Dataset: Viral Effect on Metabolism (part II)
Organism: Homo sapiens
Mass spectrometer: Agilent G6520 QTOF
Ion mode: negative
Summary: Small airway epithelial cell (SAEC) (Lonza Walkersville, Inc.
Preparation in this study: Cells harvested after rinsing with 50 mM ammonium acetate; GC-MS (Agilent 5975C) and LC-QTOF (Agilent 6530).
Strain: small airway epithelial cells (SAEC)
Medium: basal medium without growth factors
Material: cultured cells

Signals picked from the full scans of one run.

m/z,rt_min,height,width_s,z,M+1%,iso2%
982.992,0.32,2.5e5,4,1,19,3
966.997,0.32,1.4e5,4,1,19,-
966.001,0.32,7.5e4,4,-,-,-
1033.987,0.32,6.0e4,4,1,22,-
955.972,0.32,3.9e4,4,1,20,36
996.011,0.32,3.4e4,4,1,23,-
1176.236,0.32,2.7e4,4,1,37,9
1040.039,0.32,2.4e4,4,1,25,6
940.000,0.32,1.4e4,4,1,23,-
253.216,0.32,1.1e4,4,-,-,-
281.248,0.32,7.7e3,4,-,-,-
882.997,0.32,5.1e3,4,-,-,-
1174.217,0.32,3.7e3,6,-,-,-
269.246,0.32,3.7e3,6,-,-,-
1031.978,0.32,3.4e3,6,1,71,-
261.058,0.32,2.8e3,15,-,-,-
1083.987,0.32,2.5e3,5,-,-,-
267.233,0.32,2.2e3,4,-,-,-
279.232,0.32,2.2e3,5,-,-,-
727.991,0.32,2.1e3,7,-,-,-
230.992,0.72,2.4e3,13,-,-,-
253.020,0.79,2.4e3,24,-,-,-
248.987,0.89,1.5e4,5,-,-,-
193.065,0.89,6.0e3,5,1,14,-
285.061,0.89,3.0e3,6,-,-,-
157.133,0.89,2.7e3,6,1,14,-
119.026,0.90,6.5e3,6,-,-,-
177.054,0.90,5.0e3,6,-,-,-
285.116,0.92,9.8e3,6,-,-,-
249.041,0.92,5.5e3,4,-,-,-
263.055,0.92,2.3e3,6,-,-,-
176.056,0.94,1.2e4,6,-,-,-
172.969,0.94,1.1e4,6,-,-,-
233.060,0.94,7.5e3,6,-,-,-
253.087,0.94,2.3e3,6,-,-,-
253.035,0.94,2.1e3,6,-,-,-
207.082,0.95,5.6e4,6,-,-,-
247.065,0.95,8.1e3,6,-,-,-
209.082,0.95,3.2e3,6,-,-,-
231.003,0.95,2.8e3,6,-,-,-
131.001,0.95,2.3e3,6,-,-,-
280.984,1.02,2.6e3,54,-,-,-
130.992,1.07,2.5e3,6,-,-,-
193.054,1.12,6.1e3,54,-,-,-
249.025,1.12,5.4e3,36,-,-,-
180.991,1.19,2.2e3,59,-,-,-
274.054,1.22,2.4e3,34,-,-,-
247.050,1.29,7.8e3,44,-,-,-
208.071,1.29,7.5e3,53,-,-,-
232.924,1.29,3.3e3,43,-,-,-
248.972,1.57,1.5e4,46,-,-,-
230.990,1.60,2.7e3,32,-,-,-
336.326,1.64,2.0e4,7,1,27,-
242.176,1.64,7.5e3,7,1,17,-
157.123,1.64,7.3e3,10,1,11,-
396.347,1.64,4.6e3,8,1,26,-
426.357,1.65,6.6e3,7,1,31,-
249.024,1.67,5.1e3,8,-,-,-
366.335,1.67,2.5e3,7,-,-,-
130.993,1.67,2.4e3,37,-,-,-
285.100,1.69,9.1e3,51,-,-,-
330.980,1.69,2.5e3,34,-,-,-
271.083,1.72,2.4e3,55,-,-,-
607.384,1.74,6.5e3,10,1,45,-
781.470,1.74,2.4e3,8,-,-,-
502.255,1.74,2.3e3,9,-,-,-
592.332,1.74,2.2e3,20,-,-,-
207.069,1.75,5.4e4,52,-,-,-
233.045,1.75,7.8e3,55,1,16,-
432.263,1.75,3.8e3,10,-,-,-
755.459,1.75,2.9e3,10,1,55,-
291.102,1.75,2.8e3,10,-,-,-
414.253,1.75,2.7e3,15,-,-,-
275.106,1.75,2.5e3,20,-,-,-
635.360,1.75,2.5e3,19,1,51,-
365.109,1.75,2.1e3,10,-,-,-
334.143,1.75,2.1e3,9,-,-,-
175.043,1.77,1.5e5,54,1,12,5
325.020,1.77,3.3e3,16,-,-,-
448.265,1.77,3.3e3,8,-,-,-
274.053,1.77,3.0e3,12,-,-,-
345.089,1.77,2.6e3,12,-,-,-
418.252,1.77,2.4e3,13,-,-,-
253.021,1.79,6.4e3,11,1,19,-
285.046,1.79,4.8e3,13,1,25,-
202.054,1.79,4.1e3,10,-,-,-
351.095,1.79,2.5e3,10,1,38,-
220.065,1.79,2.5e3,10,-,-,-
205.053,1.79,2.4e3,12,-,-,-
661.371,1.79,2.1e3,8,-,-,-
339.033,1.79,2.1e3,56,-,-,-
447.274,1.80,3.5e3,20,-,-,-
473.285,1.80,3.3e3,20,-,-,-
461.288,1.80,3.2e3,22,-,-,-
513.293,1.80,2.1e3,15,-,-,-
247.044,1.82,1.1e4,29,1,14,-
487.285,1.82,4.0e3,18,-,-,-
515.291,1.82,2.5e3,17,-,-,-
514.300,1.82,2.5e3,10,-,-,-
472.253,1.82,2.3e3,9,-,-,-
416.269,1.84,7.5e3,18,1,30,-
122.968,1.84,4.6e3,25,-,-,-
275.220,1.84,4.1e3,13,1,21,-
174.059,1.84,2.6e3,20,-,-,-
121.030,1.85,3.9e3,17,-,-,-
165.020,1.85,3.3e3,16,-,-,-
470.256,1.85,3.1e3,15,-,-,-
435.280,1.85,2.7e3,10,-,-,-
138.942,1.85,2.4e3,64,-,-,-
188.940,1.87,2.9e3,13,-,-,-
663.340,1.89,3.2e3,12,-,-,-
471.265,1.89,2.1e3,10,-,-,-
591.336,1.90,3.3e3,21,-,-,-
476.333,1.92,2.6e3,11,-,-,-
365.228,1.92,2.2e3,9,-,-,-
433.295,1.94,1.8e4,20,1,30,-
407.279,1.94,8.0e3,19,1,32,10
581.367,1.94,7.9e3,20,1,39,-
459.309,1.94,5.4e3,20,-,-,-
390.253,1.94,4.3e3,21,-,-,-
435.286,1.94,3.6e3,13,-,-,-
449.288,1.94,3.2e3,20,-,-,-
609.353,1.94,3.2e3,21,1,46,25
489.288,1.94,2.9e3,16,1,36,-
599.377,1.94,2.2e3,14,-,-,-
599.526,1.95,3.1e3,14,1,47,-
59.014,1.99,1.1e4,21,-,-,-
242.176,1.99,1.0e4,15,1,17,-
396.347,1.99,6.1e3,14,1,30,13
253.091,1.99,2.5e3,17,-,-,-
563.550,2.00,3.5e3,11,1,51,-
366.337,2.02,1.2e4,14,1,30,-
157.123,2.02,1.0e4,21,1,12,-
426.357,2.02,9.3e3,16,1,28,-
427.124,2.02,2.3e3,7,-,-,-
364.357,2.02,2.2e3,13,1,35,-
336.327,2.04,1.3e5,13,1,25,4
334.310,2.04,2.4e3,13,1,28,-
308.295,2.07,6.1e3,14,1,27,-
123.012,2.09,4.0e3,22,-,-,-
121.037,2.14,3.2e3,12,-,-,-
205.160,2.15,2.7e3,15,-,-,-
337.235,2.22,2.1e3,60,1,23,-
194.939,2.25,3.4e3,21,-,-,-
255.025,2.25,3.1e3,17,-,-,-
156.949,2.25,2.7e3,16,-,-,-
154.947,2.27,2.5e4,15,-,-,-
233.045,2.27,1.0e4,17,1,13,-
215.036,2.27,2.4e3,16,-,-,-
255.028,2.27,2.3e3,9,-,-,-
186.973,2.29,7.3e3,14,-,-,-
136.936,2.29,7.3e3,15,1,13,-
249.025,2.29,3.5e3,19,-,-,-
174.956,2.32,2.9e3,15,-,-,-
168.965,2.32,2.9e3,15,-,-,-
155.947,2.32,2.6e3,14,-,-,-
172.957,2.34,3.3e4,15,-,-,-
285.046,2.34,5.7e3,16,1,18,-
173.957,2.34,3.9e3,15,-,-,-
996.011,2.37,1.4e4,30,1,24,6
284.267,2.37,8.0e3,17,1,13,-
177.042,2.37,5.6e3,17,-,-,-
1015.984,2.37,4.7e3,17,1,36,-
253.021,2.37,4.1e3,15,-,-,-
715.971,2.37,3.3e3,12,-,-,-
311.168,2.37,3.3e3,15,1,28,-
882.996,2.37,3.2e3,15,1,22,-
269.246,2.37,2.5e3,17,1,23,-
119.036,2.39,1.3e5,18,1,8,-
982.991,2.39,8.8e4,14,1,20,4
232.924,2.39,2.7e3,15,-,-,-
966.996,2.40,7.7e4,16,1,20,3
966.000,2.40,3.9e4,16,-,-,-
940.001,2.40,1.9e4,13,1,21,4
955.971,2.40,1.2e4,16,1,27,34
125.008,2.40,1.2e4,12,-,-,-
256.236,2.40,1.0e4,18,1,15,-
116.961,2.40,4.5e3,21,-,-,-
325.184,2.40,3.4e3,14,1,25,-
137.028,2.40,2.7e3,15,-,-,-
867.001,2.40,2.6e3,16,-,-,-
116.928,2.42,9.5e3,8,-,-,-
253.217,2.42,5.2e3,18,1,25,-
235.181,2.44,1.8e4,4,-,-,-
255.088,2.44,1.4e4,40,1,18,-
283.083,2.44,1.1e4,8,1,19,-
241.072,2.44,5.5e3,8,1,23,-
236.175,2.44,4.7e3,5,-,-,-
393.095,2.44,4.2e3,5,1,26,35
411.105,2.44,4.1e3,41,-,-,-
167.046,2.44,2.9e3,5,-,-,-
461.307,2.44,2.3e3,6,-,-,-
353.094,2.44,2.1e3,5,-,-,-
233.155,2.45,1.6e4,4,1,20,-
357.119,2.45,6.3e3,5,-,-,-
121.037,2.45,5.0e3,3,-,-,-
844.946,2.47,7.1e3,6,1,16,-
894.944,2.47,6.4e3,5,1,21,-
944.939,2.47,3.6e3,6,-,-,-
433.294,2.47,2.6e3,11,-,-,-
